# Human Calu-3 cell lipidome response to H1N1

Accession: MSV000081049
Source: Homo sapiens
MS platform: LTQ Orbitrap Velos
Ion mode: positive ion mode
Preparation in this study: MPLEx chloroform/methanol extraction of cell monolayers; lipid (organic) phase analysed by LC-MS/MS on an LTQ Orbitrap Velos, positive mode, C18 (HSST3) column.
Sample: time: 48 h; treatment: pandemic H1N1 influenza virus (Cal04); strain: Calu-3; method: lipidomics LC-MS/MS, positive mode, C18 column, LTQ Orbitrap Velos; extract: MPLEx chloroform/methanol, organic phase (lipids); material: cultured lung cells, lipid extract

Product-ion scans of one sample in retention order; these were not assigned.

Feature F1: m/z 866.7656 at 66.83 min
(184.0882 4);(681.5867 5);(683.7399 22);(807.6589 100);
(848.7664 5);(857.2458 4)

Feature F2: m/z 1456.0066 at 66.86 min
(575.8093 24);(577.5035 16);(806.9800 17);(809.5634 20);
(850.4878 32);(851.7833 55);(852.5900 50);(853.6271 18);
(876.5382 40);(877.6769 18);(879.1107 100);(879.8877 69);
(880.6978 17);(1399.0601 16)

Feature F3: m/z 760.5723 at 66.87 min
(184.0059 100)

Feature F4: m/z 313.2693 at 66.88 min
(95.0844 18);(97.0999 6);(103.0740 2);(109.0998 12);
(111.1153 1);(117.0897 1);(123.1153 6);(125.1310 1);
(137.1307 2);(151.1458 1);(221.2232 1);(239.2334 5);
(257.2438 15);(313.2692 100)

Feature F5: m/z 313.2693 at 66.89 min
(83.0824 11);(95.1259 16);(97.1262 10);(109.0612 22);
(111.1165 5);(123.1591 13);(137.1466 9);(151.1805 6);
(221.2767 9);(239.2646 75);(257.2406 100);(295.2275 7)

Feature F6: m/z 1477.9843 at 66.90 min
(95.0843 6);(109.0997 5);(256.9550 11);(265.2487 8);
(274.9651 100);(601.5103 43);(603.5253 43)

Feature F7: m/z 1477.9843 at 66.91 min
(601.5477 35);(602.5929 6);(603.5746 30);(857.5081 5);
(875.4935 100);(876.5400 19);(877.5170 84)

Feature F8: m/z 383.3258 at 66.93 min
(105.1329 10);(121.1052 7);(157.0846 13);(161.0967 10);
(171.1201 9);(271.2765 8);(302.1816 7);(312.3598 8);
(323.2082 7);(326.1621 8);(327.1457 100);(355.3865 10);
(365.4030 12);(366.3301 71)

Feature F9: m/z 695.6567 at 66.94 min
(311.3182 98);(312.2785 15);(339.3526 17);(340.2973 16);
(551.5024 14);(632.8541 9);(635.5740 12);(663.7084 8);
(676.5976 8);(677.5568 49);(678.6749 41);(679.5300 37);
(686.8024 9);(695.6552 100)

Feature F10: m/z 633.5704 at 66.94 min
(95.0842 30);(97.0996 15);(107.0846 6);(109.0996 18);
(121.0995 6);(123.1154 8);(149.1304 7);(252.2653 12);
(253.2701 8);(264.2643 97);(265.2679 66);(282.2753 18);
(283.2780 9);(633.5680 100)

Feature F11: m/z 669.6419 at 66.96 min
(283.2990 13);(284.3495 10);(311.2951 13);(570.4795 4);
(610.2825 4);(611.6582 6);(612.7560 4);(626.5142 3);
(633.4259 6);(634.4966 6);(651.8007 76);(652.8967 14);
(661.1127 4);(669.6368 100)

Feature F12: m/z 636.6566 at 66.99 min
(268.2956 100);(286.3061 25);(368.3830 28);(618.6444 72);
(636.6548 10)

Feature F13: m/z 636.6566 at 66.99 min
(268.2352 35);(618.6874 100)

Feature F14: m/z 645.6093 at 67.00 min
(93.0687 6);(95.0843 48);(97.0999 100);(107.0839 6);
(109.0997 35);(111.1154 51);(121.0994 14);(123.1152 21);
(125.1306 9);(135.1149 15);(137.1304 8);(149.1303 9);
(151.1461 7);(645.5997 8)

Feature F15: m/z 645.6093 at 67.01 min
(177.1226 10);(191.1286 10);(275.3005 10);(289.3065 14);
(307.3730 20);(321.3319 12);(335.4153 13);(345.3421 38);
(363.3462 89);(371.3153 16);(389.3804 100);(391.3685 34);
(627.6183 46);(628.5662 16)

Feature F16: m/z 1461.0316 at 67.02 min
(602.5192 54);(827.5959 39);(843.5022 50);(857.5941 37);
(859.4854 77);(860.6478 37);(861.6387 39);(875.4204 53);
(878.7379 78);(886.5990 99);(899.5719 43);(1429.6250 36);
(1442.1729 50);(1443.1407 100)

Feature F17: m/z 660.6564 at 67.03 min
(252.2650 13);(264.2647 100);(280.2960 8);(282.2750 19);
(292.2956 65);(310.3058 13)

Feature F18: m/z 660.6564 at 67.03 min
(264.2437 40);(292.2791 27);(630.6943 15);(642.6790 100)

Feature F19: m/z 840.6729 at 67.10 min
(384.3548 6);(449.3581 7);(474.5183 10);(509.5701 16);
(527.5364 12);(580.5886 6);(624.2089 12);(657.7244 16);
(781.6637 100);(783.5226 10);(797.6700 5);(821.8777 6);
(822.9240 33);(831.3252 8)

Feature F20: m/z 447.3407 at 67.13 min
(141.0628 45);(289.0709 100);(307.2247 30);(429.3486 14)

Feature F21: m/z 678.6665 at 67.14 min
(328.2332 5);(660.7420 100);(661.5361 47);(662.4992 12)

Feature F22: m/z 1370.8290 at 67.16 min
(825.5588 70);(826.5291 60);(1126.9126 69);(1132.0521 36);
(1167.1459 36);(1197.5505 32);(1284.8328 65);(1285.5680 73);
(1312.9563 36);(1314.1473 51);(1316.9347 31);(1336.1105 47);
(1353.3878 100);(1362.5786 37)

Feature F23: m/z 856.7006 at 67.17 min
(184.0695 100);(185.0565 24);(473.3537 8);(534.5556 9);
(573.6565 7);(575.6072 9);(769.5841 15);(797.7036 10);
(799.1278 9);(810.8491 16);(813.6287 16);(837.8994 17);
(838.9585 27);(847.9218 11)

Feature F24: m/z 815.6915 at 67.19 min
(183.9885 100);(392.2939 13);(393.2814 10);(423.4828 5);
(424.4268 7);(797.6851 27)

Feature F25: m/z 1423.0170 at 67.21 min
(545.4460 81);(822.7186 89);(823.7476 42);(847.5544 74);
(848.4764 82);(849.4341 40);(850.5347 69);(876.3259 62);
(876.9728 47);(1167.9374 90);(1290.0844 42);(1359.0719 100);
(1364.8357 54);(1404.3826 65)

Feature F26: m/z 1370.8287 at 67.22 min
(526.5215 56);(736.6944 49);(825.7435 64);(986.9679 93);
(1023.0515 59);(1026.9064 70);(1101.7540 76);(1239.6476 83);
(1321.6498 49);(1339.9033 59);(1342.4457 97);(1347.2489 100);
(1352.5964 84);(1353.3455 100)

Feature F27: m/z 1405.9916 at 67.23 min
(392.0197 24);(773.5047 28);(826.6465 23);(855.4697 32);
(1046.3275 29);(1211.8173 40);(1247.1763 24);(1275.9071 39);
(1302.3307 33);(1322.2260 26);(1370.3634 47);(1387.5330 100);
(1388.5607 52);(1391.0537 30)

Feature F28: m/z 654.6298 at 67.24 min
(311.3221 9);(353.3011 12);(371.3030 17);(397.2786 12);
(459.4019 10);(483.2256 15);(509.4209 9);(595.3015 14);
(599.4081 21);(613.1320 12);(619.7991 50);(636.7926 76);
(637.7098 100);(638.4416 12)

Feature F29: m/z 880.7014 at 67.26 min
(184.0101 100);(600.4108 5);(606.7300 6);(624.2711 5);
(697.7290 4);(726.6379 5);(739.8352 9);(819.9215 5);
(821.0723 6);(821.7239 42);(837.7098 10);(862.8171 20)

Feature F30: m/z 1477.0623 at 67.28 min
(95.0843 7);(121.0995 4);(256.9544 9);(265.2521 5);
(274.9649 100);(275.9682 6);(601.5090 39);(602.5132 35);
(603.5178 4);(604.5269 5);(843.8695 5);(1262.9247 5);
(1263.2012 6);(1298.5569 8)
